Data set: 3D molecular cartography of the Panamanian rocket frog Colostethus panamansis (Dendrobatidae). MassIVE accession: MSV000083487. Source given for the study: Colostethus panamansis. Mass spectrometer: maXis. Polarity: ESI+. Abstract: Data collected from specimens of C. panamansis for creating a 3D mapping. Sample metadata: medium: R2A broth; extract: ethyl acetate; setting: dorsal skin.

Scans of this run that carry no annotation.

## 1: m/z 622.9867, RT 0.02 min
(289.9423,0.078)  (331.9536,0.107)  (351.9586,0.094)  (393.9698,0.201)  (413.9765,0.147)  (415.9742,0.117)  (455.9870,0.184)  (457.9815,0.070)  (475.9935,0.223)  (477.9891,0.363)  (540.0065,1.000)  (541.0062,0.114)  (558.0172,0.329)  (559.0208,0.050)

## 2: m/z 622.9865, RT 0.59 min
(331.9540,0.120)  (351.9596,0.076)  (353.9563,0.054)  (393.9699,0.232)  (413.9750,0.143)  (415.9724,0.143)  (455.9876,0.199)  (457.9841,0.051)  (475.9926,0.228)  (477.9883,0.426)  (478.9890,0.053)  (540.0061,1.000)  (541.0107,0.126)  (558.0169,0.315)

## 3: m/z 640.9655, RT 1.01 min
(126.0981,0.335)  (235.0913,0.340)  (290.9331,0.330)  (482.7219,0.330)  (572.8476,0.459)  (590.8293,0.407)  (602.0234,1.000)  (614.6594,0.321)

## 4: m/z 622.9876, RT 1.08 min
(269.9366,0.055)  (289.9433,0.059)  (331.9526,0.113)  (351.9597,0.071)  (393.9708,0.174)  (413.9769,0.107)  (415.9724,0.136)  (455.9852,0.194)  (457.9843,0.072)  (475.9933,0.213)  (477.9882,0.354)  (540.0052,1.000)  (541.0070,0.095)  (558.0165,0.314)

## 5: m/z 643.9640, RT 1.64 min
(298.0840,0.325)  (500.7554,0.241)  (558.9220,0.325)  (602.0254,1.000)

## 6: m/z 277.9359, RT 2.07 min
(98.9833,0.080)  (151.1145,0.067)  (196.0644,0.056)  (213.9102,0.072)  (226.9174,0.112)  (227.9025,0.055)  (244.9191,0.423)  (249.9539,0.075)  (250.9478,0.067)  (254.9886,0.066)  (259.9494,0.061)  (262.9312,1.000)  (264.9311,0.114)  (266.9499,0.055)

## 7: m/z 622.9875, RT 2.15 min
(269.9357,0.051)  (289.9421,0.074)  (331.9533,0.123)  (351.9593,0.072)  (393.9702,0.241)  (413.9778,0.112)  (415.9725,0.128)  (455.9878,0.206)  (457.9841,0.085)  (475.9933,0.188)  (477.9880,0.363)  (540.0051,1.000)  (541.0074,0.101)  (558.0170,0.316)

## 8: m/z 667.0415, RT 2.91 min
(455.9813,0.028)  (540.0080,0.121)  (541.0752,0.038)  (558.0150,0.030)  (621.9086,0.028)  (622.0295,1.000)  (622.1105,0.026)  (623.0291,0.122)  (624.0406,0.035)

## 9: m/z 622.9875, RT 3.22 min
(287.9473,0.052)  (331.9509,0.105)  (351.9588,0.076)  (353.9559,0.050)  (393.9707,0.227)  (413.9755,0.141)  (415.9704,0.139)  (455.9865,0.165)  (457.9837,0.064)  (475.9934,0.224)  (477.9875,0.378)  (540.0052,1.000)  (541.0104,0.118)  (558.0158,0.302)

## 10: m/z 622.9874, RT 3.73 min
(289.9455,0.057)  (331.9526,0.128)  (351.9598,0.098)  (393.9702,0.212)  (395.9676,0.054)  (413.9768,0.121)  (415.9713,0.136)  (455.9868,0.186)  (457.9835,0.071)  (475.9943,0.204)  (477.9899,0.392)  (540.0062,1.000)  (541.0085,0.126)  (558.0164,0.310)

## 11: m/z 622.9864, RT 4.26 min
(289.9413,0.090)  (291.9359,0.051)  (331.9535,0.139)  (351.9596,0.078)  (393.9707,0.202)  (413.9768,0.136)  (415.9703,0.133)  (455.9857,0.196)  (457.9835,0.055)  (475.9933,0.224)  (477.9886,0.440)  (540.0062,1.000)  (541.0059,0.111)  (558.0170,0.323)

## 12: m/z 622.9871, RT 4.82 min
(287.9460,0.064)  (289.9426,0.066)  (331.9548,0.109)  (351.9607,0.062)  (393.9701,0.192)  (413.9775,0.117)  (415.9743,0.147)  (455.9877,0.217)  (457.9839,0.057)  (475.9952,0.254)  (477.9890,0.479)  (540.0068,1.000)  (541.0099,0.132)  (558.0163,0.309)

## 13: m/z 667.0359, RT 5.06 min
(475.9981,0.030)  (477.9892,0.023)  (540.0043,0.111)  (558.0132,0.023)  (621.9735,0.042)  (622.0301,1.000)  (623.0397,0.123)  (624.0198,0.027)

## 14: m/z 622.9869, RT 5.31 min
(289.9404,0.085)  (331.9531,0.117)  (351.9604,0.075)  (353.9568,0.056)  (393.9699,0.200)  (413.9774,0.105)  (415.9712,0.147)  (455.9869,0.211)  (457.9821,0.085)  (475.9927,0.232)  (477.9886,0.343)  (540.0061,1.000)  (541.0075,0.118)  (558.0170,0.373)

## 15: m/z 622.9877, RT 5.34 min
(289.9408,0.057)  (290.9278,0.054)  (331.9544,0.132)  (351.9600,0.132)  (393.9698,0.256)  (413.9758,0.169)  (415.9723,0.163)  (455.9877,0.161)  (457.9809,0.077)  (475.9922,0.242)  (477.9890,0.432)  (540.0056,1.000)  (541.0057,0.117)  (558.0164,0.340)

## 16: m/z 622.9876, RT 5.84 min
(289.9414,0.086)  (331.9530,0.114)  (351.9596,0.087)  (353.9568,0.056)  (393.9683,0.207)  (413.9761,0.151)  (415.9729,0.131)  (455.9864,0.180)  (457.9839,0.060)  (475.9928,0.227)  (477.9894,0.365)  (540.0053,1.000)  (541.0086,0.132)  (558.0164,0.303)

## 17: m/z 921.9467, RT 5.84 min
(282.9750,0.309)  (380.9195,0.495)  (565.9530,0.404)  (622.0241,0.418)  (644.0079,0.359)  (723.4983,0.363)  (790.0151,1.000)  (851.5936,0.323)  (898.0774,0.309)

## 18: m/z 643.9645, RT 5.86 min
(329.9447,0.423)  (330.8563,0.390)  (382.4507,0.412)  (405.8083,0.489)  (435.9837,0.489)  (475.8420,0.472)  (546.7253,0.450)  (602.0165,1.000)

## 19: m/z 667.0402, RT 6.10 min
(334.9465,0.021)  (416.9778,0.021)  (461.8572,0.020)  (475.9888,0.023)  (540.0114,0.147)  (550.1608,0.022)  (558.0276,0.044)  (559.8903,0.020)  (600.7839,0.021)  (622.0264,1.000)  (622.1158,0.035)  (623.0405,0.176)  (624.0356,0.065)

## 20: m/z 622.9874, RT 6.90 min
(289.9405,0.081)  (331.9531,0.126)  (351.9582,0.079)  (393.9718,0.231)  (413.9760,0.158)  (415.9722,0.145)  (455.9878,0.208)  (457.9829,0.060)  (475.9919,0.225)  (477.9895,0.381)  (478.9887,0.055)  (540.0065,1.000)  (541.0094,0.122)  (558.0151,0.334)

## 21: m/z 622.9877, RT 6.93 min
(289.9419,0.072)  (331.9542,0.120)  (351.9604,0.095)  (393.9695,0.244)  (413.9745,0.144)  (415.9711,0.126)  (455.9869,0.215)  (457.9826,0.071)  (475.9937,0.222)  (477.9895,0.426)  (478.9911,0.054)  (540.0063,1.000)  (541.0061,0.097)  (558.0161,0.332)

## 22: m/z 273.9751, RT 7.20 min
(100.0784,0.085)  (162.9198,0.070)  (222.9509,0.131)  (224.9333,0.153)  (228.9605,0.103)  (229.0319,0.131)  (232.0090,0.063)  (240.9657,0.316)  (241.9687,0.146)  (254.9076,0.067)  (255.1234,0.064)  (258.9757,1.000)  (259.9734,0.112)  (260.9551,0.131)

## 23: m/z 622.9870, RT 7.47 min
(269.9356,0.054)  (289.9411,0.057)  (331.9532,0.107)  (351.9595,0.086)  (393.9706,0.206)  (413.9752,0.134)  (415.9694,0.144)  (455.9856,0.175)  (457.9797,0.063)  (475.9927,0.203)  (477.9900,0.401)  (540.0062,1.000)  (541.0099,0.120)  (558.0161,0.358)

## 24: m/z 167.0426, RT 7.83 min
(115.0039,0.122)  (117.9760,0.106)  (133.0148,0.613)  (135.0211,0.113)  (149.0460,0.378)  (150.0399,0.109)  (151.0247,1.000)  (152.0258,0.194)  (153.0034,0.225)  (156.9905,0.138)  (165.0828,0.158)

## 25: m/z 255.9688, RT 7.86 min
(105.0337,0.178)  (173.0115,0.162)  (184.9541,0.133)  (186.9353,0.145)  (196.9868,0.149)  (204.9389,0.137)  (205.1523,0.142)  (222.9542,0.272)  (224.9449,0.167)  (230.9909,0.156)  (238.9665,0.184)  (240.9661,1.000)  (241.9620,0.155)  (242.9405,0.346)

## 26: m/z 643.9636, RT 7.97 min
(99.0998,0.417)  (212.0427,0.347)  (272.9542,0.425)  (325.9685,0.487)  (338.0112,0.456)  (350.1930,0.430)  (367.1823,0.316)  (395.1625,0.351)  (412.8047,0.347)  (492.5942,0.496)  (510.8319,0.351)  (581.2189,0.333)  (602.0228,1.000)  (603.0414,0.469)

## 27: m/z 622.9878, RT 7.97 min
(289.9445,0.076)  (331.9512,0.121)  (351.9601,0.090)  (353.9542,0.057)  (393.9685,0.201)  (413.9767,0.149)  (415.9719,0.125)  (455.9865,0.140)  (475.9933,0.217)  (477.9886,0.382)  (478.9943,0.052)  (540.0058,1.000)  (541.0081,0.117)  (558.0167,0.311)

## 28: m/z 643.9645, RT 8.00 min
(166.0990,0.445)  (312.9238,0.327)  (355.8726,0.319)  (409.9151,0.311)  (464.7757,0.331)  (465.6577,0.303)  (471.0090,0.354)  (473.2063,0.327)  (494.9723,0.323)  (503.8105,0.350)  (517.9885,0.279)  (546.6332,0.401)  (599.3333,0.260)  (602.0188,1.000)

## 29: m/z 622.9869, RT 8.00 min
(289.9440,0.093)  (331.9539,0.102)  (351.9605,0.102)  (353.9519,0.060)  (393.9709,0.236)  (413.9765,0.148)  (415.9735,0.131)  (455.9870,0.208)  (457.9792,0.066)  (475.9944,0.245)  (477.9881,0.367)  (540.0063,1.000)  (541.0071,0.130)  (558.0179,0.338)

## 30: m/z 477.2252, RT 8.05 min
(103.1266,0.050)  (163.1107,0.084)  (192.1241,0.048)  (219.0990,0.083)  (248.1708,0.044)  (266.1672,0.051)  (276.1588,0.141)  (294.1690,0.211)  (295.1695,0.090)  (386.2005,0.122)  (414.1913,0.116)  (415.1999,0.042)  (432.2055,1.000)  (433.2094,0.295)

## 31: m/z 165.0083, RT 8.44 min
(103.0552,0.230)  (133.0139,0.704)  (137.0764,0.179)  (148.9976,0.168)  (149.0446,0.200)  (151.0239,1.000)  (157.0008,0.126)  (162.0896,0.151)

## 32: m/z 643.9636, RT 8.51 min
(260.8166,0.294)  (365.2139,0.366)  (405.9053,0.373)  (442.9158,0.255)  (446.0457,0.265)  (449.1786,0.330)  (471.8086,0.252)  (499.8826,0.405)  (568.2784,0.262)  (582.0026,0.245)  (602.0280,1.000)  (608.9000,0.255)  (610.0820,0.320)  (642.0474,0.314)

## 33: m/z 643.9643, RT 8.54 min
(172.0621,0.639)  (195.0700,0.586)  (227.1004,1.000)  (248.9775,0.752)  (254.9332,0.549)  (318.8762,0.729)  (323.1050,0.556)  (432.0539,0.669)  (501.9258,0.586)  (505.0238,0.556)  (537.3052,0.594)  (602.0123,0.669)  (602.0634,0.624)  (617.9749,0.549)

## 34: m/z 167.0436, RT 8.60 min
(107.0513,0.154)  (120.0831,0.166)  (131.9490,0.152)  (133.0135,0.251)  (140.1308,0.166)  (147.0887,0.145)  (151.0235,1.000)  (152.0222,0.154)  (153.0218,0.303)  (156.0167,0.143)

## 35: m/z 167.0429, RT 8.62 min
(115.0006,0.167)  (118.9979,0.093)  (121.9651,0.115)  (133.0155,0.270)  (134.0159,0.119)  (137.9732,0.156)  (149.0463,0.163)  (150.0567,0.163)  (150.9691,0.098)  (151.0241,1.000)  (152.0276,0.184)  (153.0188,0.125)

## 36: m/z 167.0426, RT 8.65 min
(108.0882,0.118)  (115.0008,0.073)  (115.9987,0.073)  (120.0722,0.090)  (133.0116,0.364)  (133.9864,0.093)  (134.0109,0.119)  (149.0464,0.069)  (149.0829,0.058)  (151.0238,1.000)  (153.0239,0.119)

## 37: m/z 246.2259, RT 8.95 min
(101.8907,0.325)  (104.0698,0.322)  (125.0609,0.281)  (147.1181,0.233)  (159.0156,0.243)  (175.0973,0.325)  (188.0298,0.214)  (199.0887,0.224)  (219.0856,0.221)  (221.0701,0.334)  (228.2280,1.000)  (229.0814,0.325)  (229.2354,0.429)

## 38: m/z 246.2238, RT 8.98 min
(98.0580,0.163)  (102.0897,0.131)  (120.0816,0.142)  (143.0489,0.137)  (148.0919,0.149)  (154.0799,0.238)  (155.0883,0.174)  (176.8461,0.098)  (187.0446,0.125)  (202.2162,0.136)  (226.0104,0.158)  (228.2317,1.000)  (229.2331,0.113)  (243.0147,0.112)

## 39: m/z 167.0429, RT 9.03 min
(107.0470,0.041)  (115.0018,0.067)  (119.9996,0.033)  (120.9880,0.037)  (123.0671,0.028)  (133.0134,0.379)  (134.0134,0.045)  (150.0450,0.035)  (151.0230,1.000)  (152.0215,0.182)  (153.0204,0.095)  (155.0017,0.035)  (157.0053,0.031)

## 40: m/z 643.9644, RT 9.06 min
(167.0375,0.446)  (206.9193,0.470)  (326.9857,0.536)  (334.9882,0.470)  (338.9207,0.476)  (399.7831,0.601)  (427.9861,0.500)  (447.0389,0.440)  (476.7553,0.660)  (483.0409,0.494)  (557.9299,0.530)  (587.6793,0.625)  (602.0250,0.500)  (603.0354,1.000)

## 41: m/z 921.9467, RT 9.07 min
(209.0759,0.479)  (255.0826,0.584)  (293.0720,0.426)  (299.1045,0.442)  (326.9200,0.474)  (395.0698,0.474)  (576.8292,0.431)  (622.0361,1.000)  (644.0056,0.769)  (693.1543,0.437)  (712.8488,0.616)  (736.8647,0.395)  (746.0446,0.447)  (755.9962,0.452)

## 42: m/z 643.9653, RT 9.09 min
(151.0078,0.586)  (196.9000,0.643)  (234.8461,0.586)  (243.0585,0.618)  (256.9387,0.751)  (270.0810,0.726)  (288.9474,0.618)  (357.7715,0.561)  (382.7159,0.612)  (435.0466,0.599)  (460.8207,0.580)  (498.3696,0.631)  (519.0118,0.700)  (602.0170,1.000)

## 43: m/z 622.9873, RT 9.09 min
(289.9445,0.086)  (331.9511,0.080)  (351.9614,0.079)  (393.9690,0.251)  (413.9781,0.105)  (415.9716,0.122)  (455.9871,0.211)  (457.9804,0.062)  (475.9941,0.224)  (477.9890,0.340)  (478.9923,0.053)  (540.0051,1.000)  (541.0076,0.146)  (558.0160,0.367)

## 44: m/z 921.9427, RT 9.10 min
(168.9661,0.359)  (173.0724,0.367)  (441.0603,0.350)  (449.7628,0.401)  (456.8443,0.350)  (487.9985,0.498)  (521.8051,0.346)  (548.8593,0.409)  (558.9340,0.350)  (573.6943,0.367)  (622.0269,1.000)  (622.0710,0.481)  (667.5668,0.405)  (743.9979,0.376)

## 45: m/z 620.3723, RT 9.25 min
(331.9508,0.131)  (351.9587,0.070)  (353.9542,0.046)  (393.9698,0.251)  (413.9756,0.136)  (415.9727,0.156)  (455.9833,0.173)  (457.9837,0.059)  (475.9926,0.228)  (477.9894,0.358)  (478.9903,0.053)  (540.0049,1.000)  (541.0065,0.106)  (558.0179,0.316)

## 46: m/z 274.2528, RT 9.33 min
(102.0947,0.086)  (106.0858,0.426)  (126.9739,0.053)  (151.1424,0.069)  (155.8814,0.063)  (164.0538,0.084)  (189.8745,0.063)  (229.9786,0.060)  (230.2458,0.117)  (231.2423,0.061)  (253.9496,0.056)  (256.2624,1.000)  (257.2628,0.275)  (258.8341,0.058)

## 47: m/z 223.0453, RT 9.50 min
(125.0499,0.322)  (145.0644,0.281)  (148.9652,0.378)  (165.0189,0.448)  (175.9699,0.304)  (188.9753,0.430)  (190.0210,0.263)  (201.0733,0.252)  (207.0332,0.589)  (209.0111,1.000)  (210.0065,0.348)

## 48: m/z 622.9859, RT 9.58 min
(289.9412,0.067)  (290.9286,0.068)  (331.9501,0.106)  (351.9582,0.082)  (393.9691,0.215)  (413.9755,0.141)  (415.9722,0.127)  (455.9867,0.223)  (475.9923,0.249)  (477.9878,0.386)  (540.0074,1.000)  (541.0115,0.131)  (558.0172,0.372)  (559.0162,0.067)

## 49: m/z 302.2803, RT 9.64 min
(106.0900,0.258)  (107.0883,0.306)  (163.1068,0.194)  (170.9987,0.249)  (204.1000,0.187)  (213.0855,0.354)  (227.8770,0.225)  (252.8279,0.187)  (255.1459,0.177)  (259.9846,0.275)  (267.9937,0.179)  (284.2554,0.225)  (284.2894,1.000)  (297.1786,0.230)

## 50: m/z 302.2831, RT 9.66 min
(106.0866,0.326)  (116.9690,0.179)  (122.1052,0.113)  (187.0629,0.175)  (197.1271,0.120)  (210.8719,0.113)  (226.0401,0.158)  (242.0268,0.148)  (258.2733,0.163)  (283.2613,0.138)  (284.2971,1.000)  (285.3088,0.130)  (287.1057,0.127)  (287.2003,0.180)

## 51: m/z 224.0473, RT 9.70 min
(99.9982,0.462)  (123.0397,0.466)  (151.0258,0.269)  (166.0244,0.281)  (172.9820,0.281)  (189.0197,0.498)  (190.1030,0.382)  (191.0070,0.663)  (207.0321,0.803)  (207.0963,0.317)  (208.0291,0.659)  (209.0121,1.000)  (210.0094,0.803)

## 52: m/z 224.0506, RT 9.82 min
(106.0738,0.169)  (108.9903,0.193)  (115.0567,0.212)  (152.0312,0.169)  (154.1233,0.146)  (164.0920,0.126)  (166.0905,0.147)  (191.0006,1.000)  (192.0072,0.128)  (196.9826,0.153)  (207.0304,0.892)  (209.0077,0.867)  (210.0116,0.225)  (221.9031,0.162)

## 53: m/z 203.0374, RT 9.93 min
(109.0097,0.096)  (125.0043,0.132)  (126.0166,0.058)  (141.0666,0.032)  (150.9421,0.036)  (152.9579,0.030)  (153.0707,0.035)  (154.0755,0.045)  (184.0312,0.094)  (185.0415,0.637)  (186.0480,1.000)  (187.0329,0.089)  (187.0574,0.217)  (188.0437,0.082)

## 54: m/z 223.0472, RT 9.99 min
(133.0156,0.187)  (137.0066,0.164)  (141.0248,0.185)  (175.0935,0.157)  (176.9838,0.248)  (190.0310,0.147)  (190.9993,0.578)  (193.0822,0.151)  (196.9709,0.231)  (201.2157,0.196)  (207.0397,0.392)  (209.0133,1.000)  (210.1192,0.179)  (214.9847,0.321)

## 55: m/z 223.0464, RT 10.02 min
(115.0531,0.214)  (155.9764,0.312)  (165.0190,0.460)  (180.9811,0.212)  (184.9628,0.224)  (191.0000,0.854)  (193.0055,0.389)  (194.9931,0.263)  (206.9705,0.280)  (206.9957,0.270)  (207.0306,1.000)  (208.0327,0.319)  (209.0111,0.781)  (210.0085,0.411)

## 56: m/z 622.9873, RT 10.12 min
(125.9905,0.055)  (289.9398,0.064)  (311.9452,0.056)  (331.9539,0.160)  (351.9617,0.091)  (393.9692,0.242)  (413.9785,0.103)  (415.9709,0.149)  (455.9890,0.172)  (475.9935,0.250)  (477.9887,0.366)  (540.0052,1.000)  (541.0073,0.112)  (558.0156,0.321)

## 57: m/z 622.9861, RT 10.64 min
(125.9926,0.050)  (289.9430,0.114)  (331.9530,0.143)  (353.9557,0.070)  (393.9677,0.242)  (413.9764,0.134)  (415.9741,0.170)  (455.9874,0.174)  (457.9775,0.080)  (475.9933,0.235)  (477.9899,0.361)  (540.0065,1.000)  (541.0091,0.115)  (558.0187,0.262)

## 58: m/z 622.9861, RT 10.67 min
(289.9445,0.069)  (331.9521,0.089)  (351.9602,0.072)  (393.9688,0.313)  (395.9695,0.068)  (413.9796,0.133)  (415.9711,0.144)  (455.9856,0.200)  (475.9945,0.217)  (477.9893,0.431)  (478.9932,0.066)  (540.0052,1.000)  (541.0062,0.132)  (558.0154,0.385)

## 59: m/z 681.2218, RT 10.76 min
(173.0816,0.271)  (229.0498,0.353)  (254.2509,0.303)  (293.1270,0.271)  (308.1344,0.369)  (309.2068,0.357)  (357.1513,0.319)  (363.1967,0.353)  (545.2817,0.341)  (591.2715,1.000)  (592.2740,0.495)  (635.2582,0.495)  (642.9650,0.274)  (669.4046,0.278)

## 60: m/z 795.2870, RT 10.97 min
(183.0651,0.344)  (221.1076,0.304)  (231.0425,0.287)  (267.1131,0.281)  (269.2134,0.304)  (323.9308,0.281)  (381.2288,0.287)  (398.1864,0.398)  (479.1309,0.308)  (529.2606,0.277)  (578.9763,0.281)  (659.3411,0.414)  (705.3418,1.000)  (706.3777,0.281)

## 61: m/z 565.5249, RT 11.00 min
(127.0797,0.090)  (137.0592,0.087)  (185.0229,0.092)  (225.0729,0.099)  (281.2943,0.145)  (282.2763,1.000)  (283.2834,0.132)  (284.2778,0.104)  (309.3296,0.140)  (310.3114,0.694)  (310.3495,0.092)  (311.3115,0.114)  (317.1413,0.096)  (327.3403,0.180)

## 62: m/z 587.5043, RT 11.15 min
(135.0493,0.982)  (151.1498,0.794)  (174.1364,0.812)  (178.1194,0.750)  (181.0846,1.000)  (236.1066,0.884)  (247.1634,0.723)  (321.2406,0.723)  (322.3087,0.991)  (330.9968,0.768)  (381.2230,0.884)  (496.3319,0.839)  (558.0059,0.991)  (559.0333,0.786)

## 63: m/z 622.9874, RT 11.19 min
(289.9414,0.094)  (311.9476,0.089)  (331.9528,0.122)  (351.9582,0.065)  (393.9695,0.253)  (413.9754,0.197)  (415.9684,0.134)  (455.9883,0.201)  (457.9803,0.086)  (475.9908,0.223)  (477.9892,0.489)  (540.0054,1.000)  (541.0069,0.107)  (558.0179,0.329)

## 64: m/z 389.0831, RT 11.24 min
(167.0521,0.073)  (187.1447,0.057)  (207.0330,0.190)  (223.0669,0.284)  (224.0622,0.095)  (225.0412,1.000)  (226.0419,0.357)  (227.0428,0.090)  (281.0514,0.150)  (283.0287,0.140)  (285.0323,0.070)  (299.0603,0.384)  (300.0540,0.103)  (301.0590,0.074)

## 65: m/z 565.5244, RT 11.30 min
(95.0827,0.085)  (137.1315,0.080)  (211.0932,0.081)  (265.1457,0.075)  (281.2895,0.232)  (282.2773,0.964)  (283.2814,0.161)  (291.1240,0.076)  (299.3065,0.124)  (300.3084,0.091)  (310.3092,1.000)  (311.3123,0.080)  (327.3456,0.160)  (395.0202,0.084)

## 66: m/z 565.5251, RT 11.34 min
(242.1030,0.073)  (281.3002,0.113)  (282.2783,1.000)  (283.2872,0.179)  (284.2825,0.202)  (299.3029,0.281)  (309.3268,0.408)  (310.3093,0.904)  (311.3136,0.143)  (327.3437,0.175)  (380.9957,0.082)  (473.2249,0.084)  (519.2399,0.082)  (523.2623,0.075)

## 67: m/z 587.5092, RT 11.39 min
(107.0859,0.752)  (173.0815,0.752)  (192.0361,0.752)  (209.0821,0.973)  (227.1223,0.862)  (237.1117,1.000)  (305.2457,1.000)  (320.1086,0.917)  (371.1263,0.798)  (373.3064,0.844)  (475.3134,0.798)  (514.1425,0.807)  (529.3054,0.752)  (558.0114,0.927)

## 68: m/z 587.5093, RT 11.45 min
(123.0407,0.552)  (132.0637,0.448)  (157.0819,0.475)  (167.0293,0.691)  (178.0926,0.459)  (237.1112,0.503)  (270.0818,0.624)  (297.2227,0.481)  (305.2481,0.520)  (322.3112,1.000)  (333.1670,0.530)  (474.3114,0.983)  (571.4938,0.564)  (585.5336,0.525)

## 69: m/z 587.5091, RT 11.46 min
(95.0822,0.412)  (119.0533,0.452)  (123.0438,1.000)  (123.1151,0.557)  (179.1570,0.513)  (239.0798,0.518)  (319.2261,0.513)  (334.2320,0.566)  (335.0895,0.439)  (381.0087,0.474)  (486.0289,0.478)  (558.0208,0.965)  (571.5071,0.579)  (572.4324,0.434)

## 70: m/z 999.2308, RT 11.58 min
(103.0757,0.071)  (229.0525,0.058)  (293.1398,0.056)  (328.8529,0.049)  (351.1543,0.056)  (408.1224,0.053)  (554.0066,1.000)  (555.0215,0.122)  (556.0167,0.054)  (598.0325,0.066)  (601.4952,0.051)  (642.0553,0.074)  (642.9706,0.050)  (649.4183,0.049)

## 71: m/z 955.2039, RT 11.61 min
(147.1008,0.042)  (271.1166,0.055)  (291.2274,0.039)  (294.2122,0.043)  (301.1438,0.042)  (304.1230,0.048)  (429.2854,0.064)  (554.0076,1.000)  (554.0588,0.055)  (555.0081,0.125)  (556.0104,0.039)  (603.1453,0.039)  (686.1065,0.058)  (879.7009,0.045)

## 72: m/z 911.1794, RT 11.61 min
(103.0767,0.096)  (147.1022,0.056)  (149.1350,0.033)  (297.1883,0.036)  (299.1160,0.031)  (391.3827,0.031)  (553.9146,0.031)  (554.0118,1.000)  (555.0125,0.114)  (556.0078,0.075)  (642.0507,0.037)  (686.0882,0.076)  (861.8525,0.030)  (909.4304,0.034)

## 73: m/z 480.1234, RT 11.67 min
(223.0633,0.673)  (224.0690,0.107)  (225.0408,0.755)  (226.0420,0.249)  (281.0470,0.250)  (283.0530,0.106)  (297.0786,0.099)  (299.0603,1.000)  (300.0636,0.514)  (301.0599,0.106)  (355.0778,0.146)  (433.2033,0.102)  (434.1978,0.099)  (477.2550,0.118)

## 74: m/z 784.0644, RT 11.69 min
(127.0747,0.363)  (141.0538,0.375)  (158.0528,0.497)  (169.0785,0.401)  (182.0776,0.323)  (185.1127,0.349)  (211.0983,0.355)  (213.1089,0.544)  (226.1512,0.317)  (229.1041,0.669)  (283.1363,0.326)  (286.1589,1.000)  (295.1620,0.320)  (555.0109,0.445)

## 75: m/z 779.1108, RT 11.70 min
(103.0761,0.140)  (138.8923,0.060)  (168.9868,0.063)  (169.0929,0.071)  (223.0603,0.089)  (345.2476,0.075)  (355.0638,0.098)  (357.0655,0.095)  (429.0970,0.084)  (554.0080,1.000)  (555.0006,0.185)  (556.0131,0.078)  (741.3078,0.060)  (777.5317,0.316)

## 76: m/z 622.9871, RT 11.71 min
(331.9546,0.109)  (351.9632,0.100)  (393.9682,0.216)  (395.9736,0.064)  (413.9792,0.138)  (415.9712,0.113)  (455.9850,0.209)  (475.9937,0.278)  (477.9877,0.313)  (478.9891,0.063)  (540.0068,1.000)  (541.0164,0.108)  (558.0167,0.272)  (559.0361,0.068)

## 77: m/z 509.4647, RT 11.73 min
(237.1065,0.048)  (253.2603,0.113)  (254.2009,0.037)  (254.2463,0.835)  (255.2485,0.183)  (271.2694,0.127)  (272.2791,0.035)  (281.2964,0.062)  (282.2792,1.000)  (283.2804,0.307)  (299.3047,0.107)  (307.1801,0.040)  (405.1921,0.038)  (455.1910,0.038)

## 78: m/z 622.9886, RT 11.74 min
(289.9416,0.113)  (291.9380,0.078)  (329.9591,0.081)  (331.9527,0.170)  (351.9589,0.070)  (393.9717,0.258)  (413.9761,0.232)  (415.9707,0.158)  (455.9871,0.156)  (475.9931,0.196)  (477.9874,0.391)  (540.0065,1.000)  (541.0034,0.084)  (558.0184,0.400)

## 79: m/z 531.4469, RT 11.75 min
(137.0612,0.734)  (171.0912,0.375)  (174.1036,0.406)  (182.0707,0.393)  (219.0252,0.419)  (231.0557,0.341)  (249.1138,0.380)  (251.2073,0.384)  (259.2005,0.384)  (331.1948,0.432)  (357.1492,0.358)  (363.0653,0.441)  (402.2206,0.546)  (529.3674,1.000)

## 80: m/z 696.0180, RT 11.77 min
(115.0809,0.521)  (117.0896,0.687)  (126.0688,0.413)  (141.0526,0.865)  (148.1226,0.540)  (181.0832,0.475)  (198.1089,1.000)  (265.1438,0.544)  (303.1292,0.444)  (377.2199,0.672)  (382.2071,0.409)  (429.2013,0.421)  (503.3734,0.398)  (694.4804,0.402)

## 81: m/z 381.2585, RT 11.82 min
(95.0467,0.098)  (112.0763,0.104)  (126.0907,0.171)  (180.1026,0.094)  (208.0874,0.089)  (234.1100,0.263)  (236.1249,0.162)  (264.1691,0.098)  (279.1674,0.117)  (291.1687,0.412)  (292.1729,0.110)  (293.1839,0.112)  (336.2274,1.000)  (337.2359,0.172)

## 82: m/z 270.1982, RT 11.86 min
(112.0777,0.103)  (126.0913,0.076)  (134.0921,0.067)  (140.1070,0.143)  (167.1220,0.197)  (168.1000,0.578)  (207.1500,0.301)  (208.1471,0.069)  (209.1403,0.079)  (210.1095,0.109)  (224.1332,0.109)  (225.1593,1.000)  (226.1038,0.084)  (226.1605,0.149)

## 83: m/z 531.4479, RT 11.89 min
(95.0501,0.409)  (109.1011,0.403)  (157.0898,0.656)  (197.0715,0.446)  (205.0354,0.436)  (222.1600,0.414)  (231.2070,0.452)  (259.1843,0.441)  (309.1664,0.898)  (366.1720,0.522)  (386.2152,0.414)  (445.3590,0.511)  (529.3711,1.000)  (529.4264,0.452)

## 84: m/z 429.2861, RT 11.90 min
(97.1006,0.460)  (107.0880,0.536)  (113.1103,0.322)  (151.1139,0.296)  (151.1444,0.350)  (182.1262,0.334)  (189.1602,0.312)  (221.1593,0.372)  (275.2828,0.293)  (298.1671,1.000)  (312.2219,0.341)  (328.1994,0.312)  (394.3292,0.306)  (427.2821,0.303)

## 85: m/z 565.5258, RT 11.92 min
(97.0670,0.038)  (161.0243,0.041)  (249.0793,0.040)  (281.2934,0.120)  (282.2793,0.565)  (283.2833,0.129)  (299.3031,0.176)  (308.2931,0.053)  (309.3226,0.097)  (310.3083,1.000)  (311.3120,0.127)  (327.3319,0.135)  (417.3563,0.050)  (518.2664,0.045)

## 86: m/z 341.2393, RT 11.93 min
(99.0437,0.438)  (136.0837,0.454)  (149.1080,0.557)  (189.1220,0.465)  (217.1138,0.454)  (223.0377,0.486)  (234.1838,0.422)  (237.1599,0.454)  (272.0826,0.546)  (294.1700,0.530)  (298.1279,0.481)  (326.2725,0.514)  (339.1772,0.551)  (341.2344,1.000)

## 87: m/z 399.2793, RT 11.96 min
(121.1007,0.347)  (123.0401,0.327)  (195.1541,0.295)  (207.1362,0.299)  (231.9736,0.327)  (258.0999,0.361)  (283.1030,0.464)  (288.1475,0.381)  (291.1657,0.959)  (336.2240,1.000)  (337.2226,0.636)  (343.1844,0.502)  (355.2047,0.371)  (397.2924,0.419)

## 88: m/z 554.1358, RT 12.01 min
(223.0625,1.000)  (224.0645,0.233)  (225.0428,0.929)  (226.0457,0.154)  (281.0509,0.201)  (285.0089,0.480)  (286.0091,0.137)  (299.0616,0.761)  (300.0601,0.344)  (303.0199,0.126)  (355.0700,0.919)  (356.0717,0.319)  (357.0663,0.146)  (371.0984,0.145)

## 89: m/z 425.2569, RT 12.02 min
(112.0748,0.343)  (155.0169,0.473)  (167.1050,0.302)  (171.0077,0.311)  (193.0364,0.320)  (195.0978,0.280)  (207.0886,0.282)  (224.1343,0.398)  (237.1022,0.343)  (263.0854,0.355)  (298.1648,1.000)  (315.1237,0.441)  (382.2306,0.651)  (423.2267,0.527)

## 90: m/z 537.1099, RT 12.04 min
(223.0622,0.105)  (225.0399,0.095)  (281.0573,0.101)  (281.2963,0.175)  (282.2787,1.000)  (283.2800,0.286)  (285.0092,0.153)  (287.0084,0.061)  (299.0603,0.246)  (299.3031,0.190)  (300.0653,0.059)  (300.3118,0.071)  (355.0682,0.189)  (356.0789,0.069)

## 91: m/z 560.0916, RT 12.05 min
(123.0358,0.365)  (225.0394,0.435)  (225.0656,0.527)  (226.0625,1.000)  (227.0451,0.353)  (286.0111,0.488)  (287.0044,0.492)  (299.0564,0.292)  (300.0598,0.296)  (301.0583,0.479)  (302.0562,0.363)  (357.0685,0.777)  (358.0691,0.500)  (557.4606,0.318)
